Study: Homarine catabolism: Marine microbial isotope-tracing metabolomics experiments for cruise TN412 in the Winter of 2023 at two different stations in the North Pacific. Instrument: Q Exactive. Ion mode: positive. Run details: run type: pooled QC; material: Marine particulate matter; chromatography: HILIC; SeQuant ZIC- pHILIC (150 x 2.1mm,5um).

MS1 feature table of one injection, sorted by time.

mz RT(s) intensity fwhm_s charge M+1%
153.077 266 5.4e4 8 - -
99.067 266 5.0e4 6 - -
88.051 266 3.9e4 27 - -
151.087 266 3.8e4 28 - -
215.088 266 3.1e4 12 - -
381.110 266 3.0e4 10 - -
87.056 267 1.3e5 5 - -
154.098 267 1.2e5 5 - -
136.087 267 1.1e5 5 - -
99.092 267 8.8e4 6 - -
139.098 267 8.3e4 7 - -
138.103 267 8.0e4 5 - -
125.037 267 7.3e4 39 - -
138.066 267 7.1e4 5 - -
131.057 267 7.1e4 39 - -
87.092 267 6.9e4 5 - -
149.082 267 6.8e4 7 - -
100.051 267 6.7e4 6 - -
163.098 267 5.7e4 9 - -
69.045 267 5.6e4 6 - -
100.040 267 5.0e4 10 - -
139.018 267 3.7e4 30 - -
114.128 267 3.5e4 68 - -
108.081 267 3.1e4 16 - -
273.095 269 2.0e5 115 - -
194.068 269 4.9e4 26 - -
352.072 269 3.9e4 35 - -
153.139 270 4.2e4 120 - -
310.311 270 4.1e4 37 - -
105.045 270 3.9e4 10 - -
96.081 271 8.4e4 35 - -
137.069 271 8.4e4 5 - -
66.035 272 3.0e4 38 - -
89.060 272 3.3e4 44 - -
526.884 274 2.9e4 7 - -
137.069 275 7.8e4 10 - -
105.045 277 3.0e4 4 - -
137.082 278 1.9e5 5 - -
115.087 278 1.5e5 7 - -
136.087 278 9.1e4 5 - -
126.066 278 9.0e4 6 - -
129.103 278 3.5e4 4 - -
110.072 279 2.7e5 6 - -
113.071 279 1.6e5 6 - -
128.082 279 1.5e5 6 - -
154.098 279 1.5e5 6 - -
151.098 279 1.4e5 4 - -
102.067 279 1.3e5 6 - -
89.072 279 1.3e5 6 - -
117.066 279 1.3e5 6 - -
142.098 279 1.1e5 4 - -
139.098 279 1.1e5 6 - -
152.082 279 9.7e4 4 - -
141.077 279 9.6e4 4 - -
167.093 279 8.8e4 6 - -
114.066 279 8.5e4 6 - -
99.092 279 8.3e4 5 - -
126.103 279 8.2e4 4 - -
138.066 279 8.2e4 5 - -
149.082 279 7.3e4 4 - -
179.093 279 7.2e4 6 - -
156.077 279 7.2e4 6 - -
164.093 279 7.1e4 6 - -
170.092 279 6.5e4 6 - -
138.103 279 6.0e4 4 - -
163.098 279 5.7e4 6 - -
71.061 279 4.8e4 5 - -
148.087 279 4.5e4 5 - -
143.082 279 4.1e4 7 - -
85.040 279 3.6e4 7 - -
94.046 281 7.2e4 25 - -
112.421 281 4.8e4 15 - -
424.264 281 3.1e4 8 - -
262.144 282 3.2e4 25 - -
366.373 282 3.0e4 28 - -
159.065 284 3.9e4 23 - -
360.324 284 3.5e4 51 - -
208.170 284 3.3e4 9 - -
216.060 284 4.5e4 20 - -
228.123 284 3.5e4 105 - -
159.031 284 3.3e4 24 - -
113.071 287 2.9e5 4 - -
85.077 287 2.8e5 4 - -
165.114 287 2.6e5 4 - -
111.092 287 2.6e5 4 - -
103.087 287 2.5e5 4 - -
152.082 287 2.5e5 5 - -
102.067 287 2.5e5 7 - -
149.082 287 2.5e5 5 - -
117.066 287 2.4e5 4 - -
115.087 287 2.4e5 4 - -
125.071 287 2.3e5 5 - -
89.072 287 2.2e5 5 - -
127.087 287 2.2e5 4 - -
166.098 287 2.1e5 4 - -
138.066 287 2.1e5 4 - -
123.067 287 1.9e5 5 - -
109.076 287 1.8e5 4 - -
111.056 287 1.7e5 4 - -
81.045 287 1.6e5 82 - -
108.056 287 1.5e5 7 - -
209.102 287 1.5e5 20 - -
144.077 287 1.3e5 7 - -
100.051 287 1.2e5 5 - -
99.092 287 1.2e5 5 - -
99.067 287 1.2e5 5 - -
87.092 287 1.1e5 4 - -
195.088 287 1.0e5 5 - -
123.056 287 1.0e5 5 - -
204.124 287 9.1e4 6 - -
80.050 287 8.0e4 71 - -
111.067 287 7.7e4 5 - -
141.102 287 7.2e4 6 - -
107.061 287 6.9e4 6 - -
233.113 287 6.9e4 10 - -
226.129 287 6.8e4 22 - -
157.097 287 5.2e4 7 - -
91.051 287 4.9e4 19 - -
82.066 287 4.9e4 27 - -
84.064 287 4.7e4 8 - -
117.102 287 4.4e4 15 - -
257.150 287 4.2e4 9 - -
93.045 287 4.0e4 23 - -
88.051 287 4.0e4 64 - -
72.045 287 3.5e4 54 - -
105.045 288 4.8e4 19 - -
239.149 288 3.5e4 9 - -
154.053 289 6.9e4 15 - -
109.102 289 3.3e4 8 - -
260.161 290 3.9e4 66 - -
199.169 290 3.2e4 18 - -
335.158 290 3.1e4 20 - -
112.200 290 3.0e4 43 - -
127.033 291 9.4e4 40 - -
224.095 291 8.1e4 18 - -
96.081 292 6.3e4 6 - -
285.200 292 3.5e4 13 - -
112.062 293 4.9e4 15 - -
258.170 294 1.1e5 21 - -
424.263 294 4.6e4 10 - -
135.102 294 3.1e4 68 - -
384.359 295 4.5e4 33 - -
174.185 295 3.1e4 24 - -
112.051 296 5.5e4 15 - -
310.311 296 3.6e4 86 - -
160.097 296 3.6e4 12 - -
112.421 297 4.4e4 11 - -
227.212 298 3.4e4 15 - -
112.175 300 4.7e4 19 - -
276.108 300 4.4e4 19 - -
270.098 300 4.3e4 27 - -
139.123 300 3.4e4 64 - -
101.071 301 2.9e5 4 - -
140.082 301 2.0e5 4 - -
87.056 301 1.4e5 5 - -
137.082 301 1.2e5 5 - -
128.082 301 1.2e5 5 - -
151.097 301 9.6e4 5 - -
102.067 301 9.5e4 4 - -
114.067 301 6.6e4 8 - -
177.033 301 6.0e4 13 - -
164.093 301 5.8e4 10 - -
126.092 301 3.7e4 152 - -
143.082 301 3.2e4 10 - -
98.985 302 4.6e4 18 - -
69.045 302 3.0e4 11 - -
112.051 303 4.6e4 16 - -
67.042 304 3.4e4 41 - -
246.243 305 4.4e4 68 - -
104.107 305 4.3e4 8 - -
518.085 306 5.0e4 29 - -
270.104 306 4.6e4 17 - -
152.047 306 4.2e4 73 - -
216.096 306 3.7e4 9 - -
89.108 306 3.5e4 44 - -
290.086 306 4.1e4 28 - -
159.065 307 4.0e4 14 - -
257.150 307 3.5e4 6 - -
271.115 307 3.4e4 23 - -
85.052 308 1.6e5 11 - -
93.045 308 2.9e4 11 - -
563.143 309 4.1e4 30 - -
283.123 309 3.9e4 28 - -
112.024 309 3.9e4 37 - -
85.077 310 2.1e5 6 - -
362.024 310 3.4e4 15 - -
399.109 310 3.3e4 44 - -
122.072 312 2.7e5 4 - -
110.072 312 2.7e5 4 - -
137.082 312 1.6e5 5 - -
151.098 312 1.4e5 4 - -
163.098 312 1.3e5 7 - -
179.093 312 9.9e4 7 - -
136.087 312 9.9e4 4 - -
149.082 312 9.3e4 6 - -
152.082 312 8.1e4 6 - -
109.076 312 7.2e4 4 - -
96.045 312 6.9e4 6 - -
108.056 312 6.6e4 6 - -
153.077 312 6.2e4 6 - -
138.103 312 5.5e4 5 - -
139.098 312 5.0e4 7 - -
230.140 312 3.8e4 39 - -
131.118 313 3.4e4 16 - -
129.957 313 3.2e4 17 - -
141.114 314 3.9e4 59 - -
199.170 314 3.5e4 6 - -
329.280 314 3.5e4 19 - -
73.066 314 3.5e4 50 - -
213.094 315 3.4e4 28 - -
112.175 316 4.7e4 13 - -
431.101 317 5.0e4 21 - -
170.081 317 3.6e4 43 - -
104.037 317 3.5e4 14 - -
139.123 317 3.2e4 10 - -
147.113 318 9.4e4 16 - -
112.421 318 4.9e4 16 - -
96.045 319 9.0e4 16 - -
119.036 319 5.5e4 20 - -
145.061 319 3.3e4 15 - -
129.957 320 3.5e4 10 - -
112.051 321 6.5e4 10 - -
146.064 321 4.9e4 18 - -
172.097 321 3.8e4 55 - -
94.046 322 8.0e4 15 - -
157.097 322 3.2e4 13 - -
386.043 323 1.4e5 19 - -
159.031 323 3.6e4 72 - -
101.072 324 2.8e5 4 - -
140.082 324 2.2e5 4 - -
137.082 324 1.5e5 5 - -
81.045 324 1.2e5 167 - -
151.098 324 9.3e4 4 - -
152.082 324 8.9e4 5 - -
139.098 324 7.2e4 7 - -
115.087 324 7.0e4 6 - -
111.067 324 4.7e4 27 - -
153.077 324 4.7e4 15 - -
163.098 324 4.6e4 3 - -
123.067 324 4.2e4 8 - -
158.081 324 3.8e4 62 - -
139.087 324 3.4e4 10 - -
150.027 324 3.4e4 57 - -
215.088 324 3.1e4 16 - -
143.082 324 2.9e4 14 - -
163.076 325 3.3e4 54 - -
112.421 326 3.5e4 4 - -
474.201 327 4.1e4 59 - -
282.030 327 3.3e4 16 - -
335.158 327 3.2e4 26 - -
198.080 328 1.2e5 18 - -
138.103 328 3.3e4 9 - -
107.061 328 3.1e4 9 - -
96.056 328 2.9e4 35 - -
319.896 329 6.8e4 8 - -
253.924 329 4.4e4 13 - -
157.097 329 3.8e4 11 - -
338.901 330 4.1e4 6 - -
298.909 331 5.0e4 16 - -
360.324 331 3.4e4 8 - -
147.959 332 5.2e4 26 - -
383.887 332 4.3e4 16 - -
365.207 332 4.0e4 99 - -
191.070 332 3.4e4 25 - -
194.139 332 3.1e4 14 - -
212.074 333 5.6e4 9 - -
220.133 334 7.7e4 223 - -
112.175 334 6.2e4 12 - -
112.051 334 5.7e4 14 - -
112.421 334 5.4e4 7 - -
112.062 335 3.6e4 17 - -
227.201 335 3.3e4 10 - -
366.373 335 3.1e4 12 - -
251.991 336 2.0e5 286 - -
192.945 336 1.6e5 13 - -
319.055 336 9.7e4 15 - -
336.326 336 7.2e4 96 - -
532.855 336 5.9e4 10 - -
241.004 336 4.6e4 39 - -
141.102 336 3.3e4 34 - -
573.987 336 3.3e4 9 - -
339.345 337 2.9e5 386 - -
362.900 337 1.6e5 10 - -
171.138 337 3.5e4 26 - -
447.878 338 1.2e5 10 - -
702.810 338 3.2e4 5 - -
113.110 339 2.3e5 132 - -
277.922 339 1.7e5 13 - -
136.087 339 7.3e4 5 - -
105.045 339 4.4e4 59 - -
123.067 339 3.5e4 7 - -
138.103 339 3.4e4 6 - -
149.082 339 3.3e4 27 - -
139.123 339 3.2e4 22 - -
177.055 340 5.9e4 7 - -
279.159 340 4.5e4 66 - -
489.010 340 4.1e4 14 - -
148.994 340 3.2e4 15 - -
400.244 340 9.5e4 229 - -
404.033 340 6.9e4 13 - -
232.937 340 6.9e4 18 - -
112.200 340 3.6e4 62 - -
223.977 341 2.0e5 466 - -
233.112 341 3.0e4 50 - -
114.067 342 1.4e5 18 - -
317.915 342 4.8e4 17 - -
292.014 343 1.3e5 151 - -
160.097 343 3.2e4 31 - -
338.901 345 4.3e4 7 - -
228.123 345 3.1e4 32 - -
124.039 346 7.4e4 18 - -
319.896 347 6.5e4 20 - -
253.924 348 5.3e4 17 - -
266.007 348 2.9e4 15 - -
110.061 349 7.7e4 18 - -
164.136 349 3.5e4 104 - -
198.099 349 3.2e4 22 - -
112.175 350 3.7e4 5 - -
157.097 350 3.5e4 17 - -
144.928 350 3.2e4 14 - -
117.066 350 8.3e4 30 - -
195.088 351 3.5e4 19 - -
138.103 351 3.5e4 6 - -
164.093 351 3.3e4 5 - -
163.098 351 3.2e4 18 - -
139.098 353 4.2e4 14 - -
75.100 353 4.1e4 32 - -
154.098 353 3.3e4 10 - -
112.421 354 4.9e4 21 - -
91.051 354 3.0e4 19 - -
141.114 355 3.3e4 8 - -
220.118 355 3.0e4 14 - -
384.359 356 3.7e4 36 - -
135.102 356 3.4e4 27 - -
296.918 356 3.4e4 11 - -
112.025 356 3.3e4 27 - -
168.946 359 1.6e5 136 - -
111.805 359 6.1e4 26 - -
112.421 359 5.2e4 23 - -
112.050 359 4.1e4 7 - -
199.111 360 5.6e4 15 - -
139.123 361 3.1e4 10 - -
112.051 362 6.0e4 11 - -
118.123 362 3.0e4 10 - -
196.083 362 1.8e5 25 - -
257.267 362 4.9e4 61 - -
137.065 362 3.5e4 6 - -
197.129 362 3.0e4 6 - -
334.944 363 5.6e4 22 - -
126.092 363 4.0e4 7 - -
105.045 363 3.5e4 11 - -
158.154 363 3.4e4 52 - -
139.018 363 3.1e4 16 - -
239.149 364 3.5e4 10 - -
131.118 364 3.1e4 29 - -
73.066 364 3.1e4 15 - -
98.097 365 2.0e5 21 - -
241.155 365 1.4e5 353 - -
116.107 365 1.1e5 48 - -
176.035 366 1.1e5 16 - -
106.066 366 4.1e4 11 - -
112.200 366 3.8e4 19 - -
428.276 366 3.6e4 5 - -
415.212 366 3.5e4 8 - -
227.199 366 3.2e4 5 - -
492.324 367 6.1e4 18 - -
125.082 368 2.9e5 4 - -
111.092 368 2.6e5 4 - -
113.071 368 1.7e5 5 - -
109.076 368 1.7e5 4 - -
108.056 368 1.7e5 5 - -
165.114 368 1.7e5 4 - -
152.082 368 1.5e5 6 - -
128.082 368 1.2e5 4 - -
127.087 368 1.1e5 4 - -
114.067 368 1.1e5 5 - -
119.061 368 4.5e4 7 - -
125.091 368 4.0e4 7 - -
96.081 369 1.1e5 107 - -
166.073 369 4.9e4 13 - -
256.059 369 4.2e4 32 - -
90.092 370 2.4e5 18 - -
161.096 370 8.5e4 49 - -
159.030 370 3.1e4 7 - -
256.264 371 2.3e5 96 - -
313.176 371 9.9e4 244 - -
67.055 371 7.2e4 164 - -
315.301 371 6.8e4 15 - -
239.149 371 5.2e4 7 - -
360.324 371 4.9e4 26 - -
329.280 371 4.9e4 16 - -
313.144 371 4.8e4 14 - -
259.148 371 3.3e4 28 - -
355.935 372 4.0e4 8 - -
153.138 372 3.3e4 6 - -
274.910 373 1.4e5 130 - -
384.359 373 5.1e4 6 - -
227.197 373 3.3e4 10 - -
131.118 374 4.3e4 6 - -
112.175 375 8.5e4 18 - -
